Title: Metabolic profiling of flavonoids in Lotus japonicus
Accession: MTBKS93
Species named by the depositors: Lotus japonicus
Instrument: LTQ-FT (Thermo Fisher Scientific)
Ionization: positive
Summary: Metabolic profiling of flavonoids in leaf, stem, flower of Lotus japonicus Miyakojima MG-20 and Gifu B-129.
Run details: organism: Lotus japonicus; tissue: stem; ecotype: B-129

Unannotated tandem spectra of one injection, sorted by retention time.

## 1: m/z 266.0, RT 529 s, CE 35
strong (>30%): 249.0

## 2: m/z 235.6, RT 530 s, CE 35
strong (>30%): 86.0
medium (5-30%): 87.1
weak (<5%): 195.1 214.1

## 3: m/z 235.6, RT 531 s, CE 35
strong (>30%): 86.0
medium (5-30%): 87.1
weak (<5%): 195.0

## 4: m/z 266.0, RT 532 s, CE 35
strong (>30%): 249.0

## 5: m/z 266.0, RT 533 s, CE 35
strong (>30%): 249.0

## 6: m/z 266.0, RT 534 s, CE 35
strong (>30%): 249.0

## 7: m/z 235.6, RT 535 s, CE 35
strong (>30%): 86.0
medium (5-30%): 87.1
weak (<5%): 195.1 217.2

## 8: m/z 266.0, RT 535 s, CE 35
strong (>30%): 249.1

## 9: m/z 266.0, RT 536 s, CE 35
strong (>30%): 249.1

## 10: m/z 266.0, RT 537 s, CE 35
strong (>30%): 249.1

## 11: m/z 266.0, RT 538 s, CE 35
strong (>30%): 249.0

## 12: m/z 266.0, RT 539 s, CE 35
strong (>30%): 249.1

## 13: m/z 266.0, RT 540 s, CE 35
strong (>30%): 249.1

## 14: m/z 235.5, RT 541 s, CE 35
strong (>30%): 86.0
medium (5-30%): 87.1

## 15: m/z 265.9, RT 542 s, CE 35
strong (>30%): 249.1

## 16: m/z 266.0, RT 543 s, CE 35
strong (>30%): 249.0

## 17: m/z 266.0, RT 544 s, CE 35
strong (>30%): 249.1

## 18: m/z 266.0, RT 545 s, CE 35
strong (>30%): 249.0

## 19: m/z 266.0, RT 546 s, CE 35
strong (>30%): 249.0

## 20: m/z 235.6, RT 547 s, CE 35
strong (>30%): 86.0
weak (<5%): 87.1 195.1

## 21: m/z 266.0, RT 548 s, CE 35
strong (>30%): 249.0

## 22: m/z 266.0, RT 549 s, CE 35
strong (>30%): 249.0

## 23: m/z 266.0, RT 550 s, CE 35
strong (>30%): 249.0

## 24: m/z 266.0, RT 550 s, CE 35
strong (>30%): 249.1

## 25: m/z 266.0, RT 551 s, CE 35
strong (>30%): 249.1

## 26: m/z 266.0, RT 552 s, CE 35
strong (>30%): 249.1

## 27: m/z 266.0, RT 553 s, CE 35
strong (>30%): 249.0

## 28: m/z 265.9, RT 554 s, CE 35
strong (>30%): 249.1

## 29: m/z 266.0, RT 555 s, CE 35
strong (>30%): 249.0

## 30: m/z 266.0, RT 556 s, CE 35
strong (>30%): 249.0

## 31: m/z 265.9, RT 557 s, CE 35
strong (>30%): 249.1

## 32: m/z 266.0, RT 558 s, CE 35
strong (>30%): 249.0

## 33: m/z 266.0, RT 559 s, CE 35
strong (>30%): 249.1

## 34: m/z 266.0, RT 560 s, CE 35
strong (>30%): 249.1

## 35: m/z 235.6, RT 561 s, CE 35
strong (>30%): 86.0
medium (5-30%): 87.1
weak (<5%): 195.1

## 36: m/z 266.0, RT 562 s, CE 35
strong (>30%): 249.2
medium (5-30%): 248.6

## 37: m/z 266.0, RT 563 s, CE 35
strong (>30%): 249.1

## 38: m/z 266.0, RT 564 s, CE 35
strong (>30%): 249.0

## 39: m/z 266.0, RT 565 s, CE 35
strong (>30%): 249.1

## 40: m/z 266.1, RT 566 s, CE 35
strong (>30%): 249.1

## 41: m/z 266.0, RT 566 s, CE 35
strong (>30%): 249.1

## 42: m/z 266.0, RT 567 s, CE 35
strong (>30%): 249.0

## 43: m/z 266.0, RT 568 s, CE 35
strong (>30%): 249.1

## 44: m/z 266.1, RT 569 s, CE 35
strong (>30%): 249.1

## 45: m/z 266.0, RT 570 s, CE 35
strong (>30%): 249.1

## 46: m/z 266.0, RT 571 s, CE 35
strong (>30%): 249.0

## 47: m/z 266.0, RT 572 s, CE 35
strong (>30%): 249.2

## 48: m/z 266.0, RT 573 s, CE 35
strong (>30%): 249.0

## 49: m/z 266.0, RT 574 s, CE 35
strong (>30%): 249.1

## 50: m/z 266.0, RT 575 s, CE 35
strong (>30%): 249.0

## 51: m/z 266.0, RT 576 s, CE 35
strong (>30%): 249.1

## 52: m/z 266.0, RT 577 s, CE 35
strong (>30%): 249.2

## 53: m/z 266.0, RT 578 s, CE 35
strong (>30%): 249.0

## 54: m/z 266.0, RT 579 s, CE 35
strong (>30%): 249.2

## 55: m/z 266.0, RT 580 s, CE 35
strong (>30%): 249.1

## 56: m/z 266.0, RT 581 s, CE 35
strong (>30%): 249.1

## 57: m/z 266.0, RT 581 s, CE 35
strong (>30%): 249.1

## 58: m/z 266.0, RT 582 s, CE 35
strong (>30%): 249.1

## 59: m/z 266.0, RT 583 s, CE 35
strong (>30%): 249.1

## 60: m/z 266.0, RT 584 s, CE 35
strong (>30%): 249.1

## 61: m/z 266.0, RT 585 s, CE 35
strong (>30%): 249.1

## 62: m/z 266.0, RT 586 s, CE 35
strong (>30%): 249.1

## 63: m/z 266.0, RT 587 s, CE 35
strong (>30%): 249.0

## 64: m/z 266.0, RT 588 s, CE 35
strong (>30%): 249.0

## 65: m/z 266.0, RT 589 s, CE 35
strong (>30%): 249.0

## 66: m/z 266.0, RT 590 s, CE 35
strong (>30%): 249.0

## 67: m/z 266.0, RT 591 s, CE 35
strong (>30%): 249.1

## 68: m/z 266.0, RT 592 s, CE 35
strong (>30%): 249.0

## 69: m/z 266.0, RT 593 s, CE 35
strong (>30%): 249.1

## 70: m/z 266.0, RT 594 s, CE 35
strong (>30%): 249.1

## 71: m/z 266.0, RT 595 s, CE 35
strong (>30%): 249.1

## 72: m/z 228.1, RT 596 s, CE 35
strong (>30%): 169.1
medium (5-30%): 170.1

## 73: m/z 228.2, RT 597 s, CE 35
strong (>30%): 169.1
medium (5-30%): 170.1

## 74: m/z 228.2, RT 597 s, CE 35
strong (>30%): 169.1
medium (5-30%): 170.2

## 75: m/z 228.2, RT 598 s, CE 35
strong (>30%): 169.1
medium (5-30%): 170.1

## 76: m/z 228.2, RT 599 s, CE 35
strong (>30%): 169.1
medium (5-30%): 170.1

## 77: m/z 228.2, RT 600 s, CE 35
strong (>30%): 169.1
medium (5-30%): 170.1

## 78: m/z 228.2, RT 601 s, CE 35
strong (>30%): 169.1
medium (5-30%): 170.2

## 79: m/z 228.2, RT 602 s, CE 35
strong (>30%): 169.1
medium (5-30%): 170.2

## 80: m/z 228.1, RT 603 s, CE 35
strong (>30%): 169.1
medium (5-30%): 170.1

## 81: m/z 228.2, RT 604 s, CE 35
strong (>30%): 169.1
medium (5-30%): 170.1

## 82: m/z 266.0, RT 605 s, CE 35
strong (>30%): 249.1

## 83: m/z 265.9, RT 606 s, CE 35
strong (>30%): 249.0

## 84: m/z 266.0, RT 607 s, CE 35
strong (>30%): 249.1

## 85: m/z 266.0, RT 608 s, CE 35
strong (>30%): 249.0

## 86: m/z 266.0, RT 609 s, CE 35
strong (>30%): 249.0

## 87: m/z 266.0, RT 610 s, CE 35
strong (>30%): 249.1

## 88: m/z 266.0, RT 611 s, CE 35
strong (>30%): 249.1

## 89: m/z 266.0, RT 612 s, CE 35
strong (>30%): 249.0

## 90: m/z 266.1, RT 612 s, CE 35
strong (>30%): 249.0

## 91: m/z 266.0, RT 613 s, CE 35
strong (>30%): 249.0

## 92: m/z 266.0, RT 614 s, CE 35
strong (>30%): 249.1

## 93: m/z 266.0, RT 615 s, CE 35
strong (>30%): 249.1

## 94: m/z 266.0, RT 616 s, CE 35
strong (>30%): 249.1

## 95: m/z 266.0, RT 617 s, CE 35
strong (>30%): 249.1

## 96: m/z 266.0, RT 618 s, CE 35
strong (>30%): 249.0

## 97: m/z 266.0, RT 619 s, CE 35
strong (>30%): 249.0

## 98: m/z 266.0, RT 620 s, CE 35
strong (>30%): 249.1

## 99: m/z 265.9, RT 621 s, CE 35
strong (>30%): 249.0

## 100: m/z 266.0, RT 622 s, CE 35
strong (>30%): 249.1
